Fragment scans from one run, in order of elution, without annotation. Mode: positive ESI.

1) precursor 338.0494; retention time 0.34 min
**tall (> 30 %)** 177.0423,179.0399
**medium (5–30 %)** 71.0386,88.0643,232.0435,285.0474
**short (≤ 5 %)** 73.0354,105.0911,230.0474

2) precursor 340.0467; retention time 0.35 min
**tall (> 30 %)** 177.0433,179.0406,181.0371
**medium (5–30 %)** 71.0383,73.0345,88.0639,90.0614,285.0466,287.0461
**short (≤ 5 %)** 196.0690,232.0431,234.0420

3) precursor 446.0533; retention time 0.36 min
**tall (> 30 %)** 177.0430,179.0399,285.0468,287.0433,338.0505,340.0473
**medium (5–30 %)** 88.0643,181.0374,196.0677,232.0426,234.0417,283.0508,336.0554,339.0441,393.0557,446.0584
**short (≤ 5 %)** 105.0916,194.0670,230.0461,342.0401,391.0509

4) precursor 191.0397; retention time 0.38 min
**tall (> 30 %)** 191.0400
**medium (5–30 %)** 114.8938
**short (≤ 5 %)** 99.9721

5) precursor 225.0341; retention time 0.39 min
**tall (> 30 %)** 104.9921
**medium (5–30 %)** 82.9455,112.8933,165.0111
**short (≤ 5 %)** 82.9562,165.0256

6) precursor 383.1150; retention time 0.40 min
**tall (> 30 %)** 136.9403,202.9690,218.9431,284.9725,300.9467
**medium (5–30 %)** 120.9654

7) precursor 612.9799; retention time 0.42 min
**tall (> 30 %)** 202.9689,284.9716,292.8751,316.9199,318.9206,448.9767,514.8674,530.9793,612.9810
**medium (5–30 %)** 112.8957,136.9393,138.9383,218.9426,234.9170,236.9136,269.0002,332.8941,334.8929,366.9753,416.8932,432.8387,432.9985

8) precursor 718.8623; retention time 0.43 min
**tall (> 30 %)** 276.9025,292.8748,718.8688
**medium (5–30 %)** 112.8950,136.9414,218.9396,218.9498,234.9141,300.9464,316.9183,358.8891,374.8730,440.8899,456.8827,472.8546,496.8961,512.8830,538.8847,554.8425,554.8604,562.9339,620.8766

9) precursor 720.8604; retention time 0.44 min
**tall (> 30 %)** 278.8941,292.8747,294.8708,300.9483,316.9179,318.9159,458.8752,524.8954,540.8705,540.8959,556.8542,622.9455,720.8542
**medium (5–30 %)** 112.8953,234.9164,278.9708,376.9357,440.9015,474.8475,482.9207,562.9324,638.8423

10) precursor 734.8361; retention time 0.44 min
**tall (> 30 %)** 292.8749,456.8779,472.8575,554.8497,636.8627,734.8375
**medium (5–30 %)** 112.8972,136.9409,218.9398,276.8983,300.9416,308.8472,316.9173,398.9212,480.9236,538.8774,554.8666,562.9525,570.8328,578.8857
**short (≤ 5 %)** 414.8899,464.9370

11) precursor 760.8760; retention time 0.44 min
**tall (> 30 %)** 300.9432,318.9201,482.9285,564.9279,580.9107,662.9067,760.8710
**medium (5–30 %)** 218.9445,220.9403,234.9197,302.9401,316.9203,382.9499,398.9306,400.9173,464.9474,480.9237,498.8896,498.9114,580.8840,596.8726,660.9022

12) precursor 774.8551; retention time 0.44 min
**tall (> 30 %)** 316.9194,496.8975,578.9031,594.8717,676.8773,774.8566
**medium (5–30 %)** 136.9379,218.9439,234.9139,300.9444,332.8918,398.9223,414.8913,480.9189,480.9424,512.8671,610.8436
**short (≤ 5 %)** 382.9492,512.8869,610.8629

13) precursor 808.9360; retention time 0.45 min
**tall (> 30 %)** 300.9452,464.9521,546.9501,808.9316
**medium (5–30 %)** 136.9395,218.9425,234.9186,284.9735,292.8740,316.9229,332.8916,334.8903,382.9493,448.9759,530.8344,530.9868,562.9258,628.9540,644.9315,710.8086,710.9415,710.9790

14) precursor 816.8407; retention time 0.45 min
**tall (> 30 %)** 456.8813,554.8546,718.8607,816.8440
**medium (5–30 %)** 218.9428,276.9046,292.8724,300.9442,316.9180,332.8968,374.8817,382.9471,390.8469,440.9135,472.8632,480.9325,538.8943,578.9009,636.8493,636.8743,652.8229,718.9024

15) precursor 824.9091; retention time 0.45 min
**tall (> 30 %)** 300.9451,480.9262,562.9283,644.9361,824.9107
**medium (5–30 %)** 136.9403,218.9440,234.9163,284.9738,316.9184,382.9467,398.9240,448.9740,464.9526,496.8967,530.8118,546.9590,578.8984,660.9047,726.9302,742.9220
**short (≤ 5 %)** 628.9631

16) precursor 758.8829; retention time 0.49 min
**tall (> 30 %)** 234.9138,300.9431,316.9188,562.9323,578.8912,578.9233,594.8784,660.8819,758.8757
**medium (5–30 %)** 136.9386,184.0733,218.9437,318.9059,332.8861,398.9130,414.9001,480.9177,594.8522,660.9055
**short (≤ 5 %)** 480.9380

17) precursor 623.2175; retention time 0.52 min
**tall (> 30 %)** 425.1383,623.2256
**medium (5–30 %)** 219.1700,278.9518,300.9392,325.0929,337.0998,360.9520,376.9351,427.1317,458.9410
**short (≤ 5 %)** 136.9426,220.1775,237.0964,258.9384,294.9339,409.1689,426.1474,525.0472,540.9242,561.0654,563.2471

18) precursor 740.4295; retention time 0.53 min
**tall (> 30 %)** 740.4326
**medium (5–30 %)** 354.2050,425.1411,453.1697,454.1770
**short (≤ 5 %)** 252.1746,295.1230,326.2133,354.1787,425.1231,426.1294,426.1412,428.1560,428.1969

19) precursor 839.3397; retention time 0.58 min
**tall (> 30 %)** 453.1676
**medium (5–30 %)** 425.1363,839.3397

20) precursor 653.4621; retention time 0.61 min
**tall (> 30 %)** 653.4617
**medium (5–30 %)** 437.1933,453.1622,644.9476
**short (≤ 5 %)** 89.0627,131.1056,145.1223,219.1774,220.1728,237.0843,238.0853,239.0486,239.1934,247.1992,409.1738,415.2067,416.2144,417.2154,433.2427,454.1694,574.4565,593.0947

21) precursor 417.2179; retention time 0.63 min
**tall (> 30 %)** 119.0851,120.0886,417.2163
**medium (5–30 %)** 121.0915
**short (≤ 5 %)** 91.0540,133.0645,135.0786,283.1400

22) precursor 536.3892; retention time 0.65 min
**tall (> 30 %)** 454.1682
**medium (5–30 %)** 453.1640,519.1819,536.3879
**short (≤ 5 %)** 438.2121

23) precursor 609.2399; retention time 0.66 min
**tall (> 30 %)** 195.0352,609.2421
**medium (5–30 %)** 116.9676

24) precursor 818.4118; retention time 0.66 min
**tall (> 30 %)** 415.2104,432.2375
**medium (5–30 %)** 119.0850,281.1367,387.1805,404.2053,818.4083

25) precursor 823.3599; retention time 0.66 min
**tall (> 30 %)** 437.1932
**medium (5–30 %)** 409.1592,453.1714

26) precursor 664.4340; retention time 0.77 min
**tall (> 30 %)** 664.4299
**medium (5–30 %)** 415.2177,437.1927,438.2015,655.9457
**short (≤ 5 %)** 119.0841,119.0907,135.0842,177.1115,178.1178,189.1517,250.1802,387.1945,416.2030,423.2566,454.1641,655.4037

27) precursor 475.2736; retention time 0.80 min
**tall (> 30 %)** 475.2704
**medium (5–30 %)** 59.0627,119.0848
**short (≤ 5 %)** 60.0563,60.0652,61.0659,120.0887,227.1713,341.0781,387.1951,430.2323,458.2258

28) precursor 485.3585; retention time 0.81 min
**tall (> 30 %)** 476.8394,485.3567
**medium (5–30 %)** 101.1005,133.0853,145.1194,159.1356,191.1274,261.2009,291.2717,404.3651,414.3368,425.1440,432.3488,450.3685,468.3687
**short (≤ 5 %)** 59.0514,89.0604,103.0748,177.1129,203.1651,331.2583,467.3698

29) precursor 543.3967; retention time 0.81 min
**tall (> 30 %)** 437.1899,543.4022
**medium (5–30 %)** 129.1006,328.2094,487.0947,490.1447,526.2692,534.8832
**short (≤ 5 %)** 89.0603,159.1355,327.1974,327.2118,328.1975,453.1658,487.1206

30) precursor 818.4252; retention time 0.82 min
**tall (> 30 %)** 387.1919,415.2107
**medium (5–30 %)** 331.1293,404.2169,432.2375,818.4217
**short (≤ 5 %)** 119.0857

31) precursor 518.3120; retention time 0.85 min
**tall (> 30 %)** 119.0858,415.2120,501.2845,518.3054
**medium (5–30 %)** 135.0800,281.1375,297.1253
**short (≤ 5 %)** 165.0730,387.1985,397.2020,477.1254

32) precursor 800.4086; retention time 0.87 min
**tall (> 30 %)** 369.1818,415.2092
**medium (5–30 %)** 119.0847,281.1399,313.1193,386.2101,432.2377,800.4151

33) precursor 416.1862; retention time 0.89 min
**tall (> 30 %)** 119.0862,120.0896
**medium (5–30 %)** 133.0646,135.0810,136.0836,282.1429,343.1311,399.1957
**short (≤ 5 %)** 107.0876,185.0956,281.1364,287.0681

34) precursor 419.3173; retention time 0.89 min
**tall (> 30 %)** 119.0869,239.1294,401.3406,410.8019,419.3146
**medium (5–30 %)** 59.0505,101.0594,121.0951,133.0637,159.1380,238.1658,298.9547,299.1573,346.1449,359.1981
**short (≤ 5 %)** 103.0787,120.0893,134.0691,359.2169

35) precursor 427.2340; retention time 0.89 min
**tall (> 30 %)** 59.0632,427.2361
**medium (5–30 %)** 410.3192
**short (≤ 5 %)** 391.3118,392.2965

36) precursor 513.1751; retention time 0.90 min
**tall (> 30 %)** 453.1569,513.1818
**medium (5–30 %)** 167.0070,185.0144,233.0545,245.0324,319.0834
**short (≤ 5 %)** 110.9769,195.0348,215.0468,289.0695,319.0942,379.1022,471.1792

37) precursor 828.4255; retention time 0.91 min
**tall (> 30 %)** 397.2015,414.2289
**medium (5–30 %)** 119.0874,263.1285,415.2128,432.2408,460.2706,828.4305
**short (≤ 5 %)** 207.1018,247.1346,413.2747

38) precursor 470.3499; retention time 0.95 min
**tall (> 30 %)** 327.2004,453.3415
**medium (5–30 %)** 89.0610,133.0859,145.1214,159.1397,177.1136,389.3428,399.3259,407.3492,417.3350,429.1374,435.3452,461.8401
**short (≤ 5 %)** 59.0513,147.1010,184.0726,186.0802,259.2250,279.2415,371.3390,375.3256

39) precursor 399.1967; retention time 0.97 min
**tall (> 30 %)** 343.1315,399.1921
**medium (5–30 %)** 119.0849,175.0160,227.0477,256.9669,283.1078,287.0679,299.1574,338.9715
**short (≤ 5 %)** 83.0508

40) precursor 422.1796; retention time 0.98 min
**tall (> 30 %)** 349.0960,405.1602
**medium (5–30 %)** 175.0154,293.0334
**short (≤ 5 %)** 231.0732

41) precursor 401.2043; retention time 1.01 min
**tall (> 30 %)** 59.0620,401.2019
**medium (5–30 %)** 119.0866,120.0881,133.0639,134.0685,160.1222,187.1131,188.1140,233.1198,234.1211,296.9610,341.2009,384.1947
**short (≤ 5 %)** 157.1035,158.1057,159.1161,170.1050,341.0974,344.1381,345.1316,383.2779

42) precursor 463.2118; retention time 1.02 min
**tall (> 30 %)** 463.2109
**medium (5–30 %)** 59.0627,422.1877
**short (≤ 5 %)** 119.0834,120.0850,195.0343,195.0629,281.0535,311.1779,360.9919,381.1137,403.1350,403.2398,418.2213,430.0930,433.1880,446.1246

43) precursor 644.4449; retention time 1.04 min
**tall (> 30 %)** 230.2472
**medium (5–30 %)** 644.4481
**short (≤ 5 %)** 627.4504

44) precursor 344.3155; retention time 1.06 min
**tall (> 30 %)** 327.0764
**medium (5–30 %)** 105.0337,152.0617,164.0796,215.0274,251.0488,344.3176
**short (≤ 5 %)** 153.0698,163.0636,168.0568

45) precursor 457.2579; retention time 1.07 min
**tall (> 30 %)** 457.2550
**medium (5–30 %)** 59.0650,133.1029,161.1308,256.9647,337.1947,355.2162
**short (≤ 5 %)** 59.0741,119.0853,135.0809,161.1416,292.9964,323.1835,337.2194,375.1748

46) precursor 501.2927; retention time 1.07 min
**tall (> 30 %)** 501.2941
**medium (5–30 %)** 59.0633,119.0856,415.2023,484.3489
**short (≤ 5 %)** 105.0344,440.9531,465.3758,484.3877

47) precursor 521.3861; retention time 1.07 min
**tall (> 30 %)** 504.2432,512.8699,521.3788
**medium (5–30 %)** 101.0945,205.1465,217.1786,448.1730
**short (≤ 5 %)** 59.0517,89.0599,115.1086,133.0842,147.1067,195.0436,504.2175

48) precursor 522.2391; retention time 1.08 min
**tall (> 30 %)** 393.0888,449.1474,505.2248,522.2402
**medium (5–30 %)** 105.0696,119.0527,260.9961,265.1078,337.0290,513.3738
**short (≤ 5 %)** 103.0755,159.1344,385.1545

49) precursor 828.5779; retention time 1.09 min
**tall (> 30 %)** 415.2146,828.5737
**medium (5–30 %)** 432.2415
**short (≤ 5 %)** 119.0830,263.1341,372.3100

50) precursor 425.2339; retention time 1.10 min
**tall (> 30 %)** 159.1174,408.1490,425.2320
**medium (5–30 %)** 116.9661,119.0883,133.0634,149.0235,177.1247,187.1120,195.0315,201.1653,231.2476,291.1536,352.0880,362.3158,364.9828,381.1482,390.3173,407.1735,408.3503
**short (≤ 5 %)** 59.0644,105.0688

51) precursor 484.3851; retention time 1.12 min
**tall (> 30 %)** 413.3428,431.3490,449.3613,467.3670,484.3824
**medium (5–30 %)** 133.0861,177.1101,289.2153,327.1992,389.3392,395.3274,403.3581,421.3707
**short (≤ 5 %)** 89.0602,141.1279,263.1984,303.2348,319.2628,385.3491,387.3297,449.3951

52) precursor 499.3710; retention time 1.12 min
**tall (> 30 %)** 490.8561,499.3748
**medium (5–30 %)** 59.0630,195.0361,373.9771
**short (≤ 5 %)** 59.0509,103.0751,117.0882,133.0855,145.1224,159.1375,205.1523,318.9475,379.2219,395.1840,439.2096,482.3834

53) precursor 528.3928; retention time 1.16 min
**tall (> 30 %)** 387.2576,493.3946,511.3985
**medium (5–30 %)** 89.0584,133.0901,177.1134,273.2462,279.2417,349.3098,371.2232,421.3410,439.3633,475.3708,475.3880,511.3437,519.8890
**short (≤ 5 %)** 59.0512,185.1943,439.3722,457.3737

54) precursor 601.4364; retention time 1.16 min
**tall (> 30 %)** 601.4393
**medium (5–30 %)** 592.9330
**short (≤ 5 %)** 59.0504,115.1138,145.1234,159.1342,161.1167,173.1197,186.2198,293.2003,314.7394,322.2272,453.2976,541.2147,541.2574,548.4323

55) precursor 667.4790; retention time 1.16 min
**tall (> 30 %)** 667.4807
**medium (5–30 %)** 658.9783
**short (≤ 5 %)** 57.0714,59.0513,59.0554,103.0775,145.1192,473.2618,607.1289

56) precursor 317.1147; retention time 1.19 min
**tall (> 30 %)** 317.1171
**medium (5–30 %)** 256.9633,264.2384,282.2539,300.2574
**short (≤ 5 %)** 95.0875,98.9744,136.9268,274.9741

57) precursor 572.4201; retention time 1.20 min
**tall (> 30 %)** 572.4263
**medium (5–30 %)** 295.2239,537.4080,555.4143,563.9055
**short (≤ 5 %)** 59.0522,59.0775,87.0480,89.0619,103.0741,115.1144,133.0888,147.1030,171.0986,177.1071,221.1431,239.1624,321.2147,407.3098,415.2637,501.4016,555.3848

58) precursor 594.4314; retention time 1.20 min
**tall (> 30 %)** 594.4297
**medium (5–30 %)** 299.2644,532.2846,577.2682,585.9194
**short (≤ 5 %)** 59.0493,89.0623,101.0942,115.1151,149.0255,159.1404,173.1554,177.1115,189.1478,195.0393,199.1167,279.1597,473.2007,476.2511,559.4106,577.2862,585.9423

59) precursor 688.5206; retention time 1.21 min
**tall (> 30 %)** 274.2734,688.5165
**medium (5–30 %)** 494.3174,671.5087
**short (≤ 5 %)** 59.0536,159.1404,173.1525,494.3592,597.2219,653.2922,653.3210,671.2994

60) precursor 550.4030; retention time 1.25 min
**tall (> 30 %)** 533.2545,541.8926,550.4045
**medium (5–30 %)** 119.0491,119.0872,145.1244,159.1376,265.1110,353.1881,399.1786,477.2102,488.0947,491.2755,515.3547,533.4006
**short (≤ 5 %)** 59.0540,59.0586,89.0612,104.1100,205.1435

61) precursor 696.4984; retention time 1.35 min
**tall (> 30 %)** 679.2241,696.5031
**medium (5–30 %)** 195.0392,205.1400,208.1772,253.0760,253.0864,623.1445

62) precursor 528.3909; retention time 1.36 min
**tall (> 30 %)** 279.2310,387.2862,493.3824,511.3852,528.3960
**medium (5–30 %)** 119.0859,145.1038,297.2453,409.2865,447.3818,475.3778,510.3048,511.4133,519.8771
**short (≤ 5 %)** 191.1301

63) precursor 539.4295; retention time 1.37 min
**tall (> 30 %)** 455.1888,502.3311,504.4101,521.4254,539.4236
**medium (5–30 %)** 97.0731,104.1108,319.1985,391.3525,499.2110,503.4210,504.3848,522.4417

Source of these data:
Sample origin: Homo sapiens
Material: serum
Method: positive mode
Treatment: before aromatase inhibitor therapy
Time: baseline
Clinical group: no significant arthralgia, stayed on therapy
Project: Metabolomics Workbench ST000695 - GNPS - Pilot metabolomics study of aromatase inhibitor associated arthralgias
